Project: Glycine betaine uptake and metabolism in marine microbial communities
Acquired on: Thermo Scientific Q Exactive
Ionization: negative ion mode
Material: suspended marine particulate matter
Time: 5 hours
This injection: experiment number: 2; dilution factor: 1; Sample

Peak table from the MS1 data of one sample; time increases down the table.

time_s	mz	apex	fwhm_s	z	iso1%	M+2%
124	212.8708	1.3e5	7	-	-	-
124	72.0079	1.3e5	6	-	-	-
125	253.1446	4.6e5	7	-	-	-
125	256.2364	4.0e5	9	-	-	-
125	61.0270	3.3e5	79	-	-	-
125	209.1543	2.6e5	6	-	-	-
126	60.9798	6.3e5	5	-	-	-
126	61.0043	2.6e5	38	-	-	-
126	180.9574	1.8e5	17	-	-	-
126	280.2648	1.0e5	10	-	-	-
128	61.0047	3.5e5	19	-	-	-
128	165.0401	2.5e5	8	-	-	-
128	160.9106	2.1e5	8	-	-	-
128	228.0632	2.0e5	19	-	-	-
128	63.9995	1.6e5	16	-	-	-
129	176.8427	1.5e5	7	-	-	-
129	311.1689	1.5e5	36	-	-	-
129	112.9981	1.1e5	9	-	-	-
129	140.9647	9.4e4	14	-	-	-
130	165.0186	1.9e5	13	-	-	-
131	158.9109	2.1e5	8	-	-	-
131	95.0239	9.7e4	6	-	-	-
132	118.9257	1.3e5	14	-	-	-
133	98.0236	2.9e5	16	-	-	-
133	76.9688	1.4e5	13	-	-	-
134	61.0272	3.1e5	12	-	-	-
134	201.1492	1.5e5	10	-	-	-
135	100.0393	1.1e5	18	-	-	-
136	159.1019	3.8e5	7	-	-	-
136	229.1807	1.2e5	6	-	-	-
138	207.0118	3.0e5	7	-	-	-
138	112.9845	2.3e5	12	-	-	-
139	60.9792	1.7e5	5	-	-	-
139	103.9978	1.2e5	12	-	-	-
140	61.0169	1.9e5	7	-	-	-
140	61.0046	1.9e5	6	-	-	-
141	117.0183	1.2e5	11	-	-	-
142	215.1649	2.3e5	7	-	-	-
142	228.0596	2.1e5	18	-	-	-
143	120.0557	3.5e5	7	-	-	-
